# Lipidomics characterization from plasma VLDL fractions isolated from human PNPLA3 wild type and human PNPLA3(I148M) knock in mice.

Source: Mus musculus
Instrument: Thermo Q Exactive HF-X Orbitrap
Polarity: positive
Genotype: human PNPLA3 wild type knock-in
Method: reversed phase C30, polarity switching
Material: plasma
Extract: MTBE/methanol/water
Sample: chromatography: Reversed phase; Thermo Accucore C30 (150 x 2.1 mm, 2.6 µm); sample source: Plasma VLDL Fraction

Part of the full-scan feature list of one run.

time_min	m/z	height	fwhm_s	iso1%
1.01	407.1891	1.0e5	4	-
1.01	490.6527	1.0e5	5	-
1.03	355.2816	4.2e5	13	23
1.03	371.2768	3.9e5	12	22
1.03	487.3607	1.9e5	8	27
1.03	313.2348	1.0e5	7	-
1.04	245.0996	2.6e5	7	-
1.04	425.2873	2.2e5	18	-
1.04	244.0345	1.6e5	7	-
1.06	201.0734	3.1e5	8	-
1.06	215.0890	2.9e5	9	-
1.06	259.1151	2.2e5	6	-
1.06	457.2773	2.0e5	15	-
1.06	203.0080	1.4e5	6	-
1.06	369.2978	1.3e5	15	-
1.06	298.1862	1.1e5	7	-
1.06	303.1411	1.1e5	8	-
1.06	251.1116	1.0e5	13	-
1.06	217.0854	9.9e4	6	-
1.07	231.1200	4.1e5	10	-
1.07	275.1463	3.7e5	7	-
1.07	209.1009	3.3e5	10	-
1.07	257.0996	2.8e5	6	-
1.07	209.2013	2.4e5	7	-
1.07	240.1806	2.4e5	16	-
1.07	200.0894	1.9e5	7	-
1.07	201.0927	1.6e5	6	-
1.07	270.1912	1.1e5	11	-
1.07	268.1097	1.1e5	11	-
1.07	301.1258	1.1e5	6	-
1.07	265.1044	1.1e5	5	-
1.09	245.1356	2.5e5	7	-
1.09	229.1047	2.5e5	8	-
1.09	259.1515	2.4e5	10	-
1.09	241.1047	2.0e5	7	-
1.09	289.1622	1.7e5	13	-
1.09	235.0941	1.6e5	8	-
1.09	296.1705	1.6e5	11	-
1.09	216.0666	1.5e5	5	-
1.09	290.2114	1.2e5	10	-
1.09	253.1046	1.1e5	4	-
1.09	277.1048	1.1e5	9	-
1.10	284.1489	3.5e5	4	-
1.10	210.1700	2.8e5	10	-
1.10	251.1254	2.6e5	11	-
1.10	263.1253	2.4e5	10	-
1.10	329.1934	2.4e5	13	-
1.10	287.1465	2.3e5	10	-
1.10	239.0891	2.3e5	6	-
1.10	267.1201	2.0e5	11	-
1.10	244.1543	2.0e5	12	-
1.10	238.1651	1.9e5	9	-
1.10	327.1782	1.6e5	13	-
1.10	293.1371	1.4e5	22	-
1.10	376.3187	1.3e5	15	-
1.10	228.1595	1.2e5	15	-
1.10	279.1202	1.1e5	6	-
1.12	265.1410	3.6e5	10	23
1.12	260.2010	3.5e5	11	-
1.12	255.1202	3.3e5	6	-
1.12	246.1852	2.4e5	8	-
1.12	271.1152	2.4e5	10	-
1.12	325.1619	2.4e5	13	-
1.12	311.1463	2.3e5	13	-
1.12	329.1570	2.2e5	10	-
1.12	250.1653	2.0e5	12	-
1.12	249.1465	1.5e5	15	-
1.12	272.1855	1.5e5	16	-
1.12	307.1516	1.5e5	15	-
1.12	212.1646	1.5e5	12	-
1.12	227.1271	1.4e5	13	-
1.12	285.0945	1.3e5	5	-
1.12	339.1400	1.1e5	7	-
1.12	345.1885	1.1e5	13	-
1.12	253.1277	1.1e5	23	-
1.12	209.1172	1.0e5	18	-
1.13	309.2270	3.3e5	10	-
1.13	301.1621	3.0e5	9	-
1.13	268.2119	2.2e5	9	-
1.13	258.1699	2.1e5	11	-
1.13	313.1619	1.9e5	13	-
1.13	415.1688	1.7e5	8	-
1.13	287.1828	1.7e5	10	-
1.13	249.1699	1.7e5	12	-
1.13	279.1575	1.7e5	16	-
1.13	246.1701	1.6e5	13	-
1.13	242.1749	1.5e5	13	-
1.13	296.2068	1.4e5	9	-
1.13	286.2012	1.4e5	14	-
1.13	234.1488	1.2e5	11	-
1.13	224.9806	1.2e5	19	-
1.13	374.3031	1.2e5	14	-
1.13	324.2017	1.1e5	10	-
1.13	284.2068	1.1e5	12	-
1.14	340.1365	4.6e5	8	21
1.14	575.2315	4.2e5	7	-
1.14	266.1727	2.3e5	10	-
1.14	235.1302	2.1e5	12	-
1.14	326.2537	1.9e5	9	-
1.14	241.1431	1.7e5	11	-
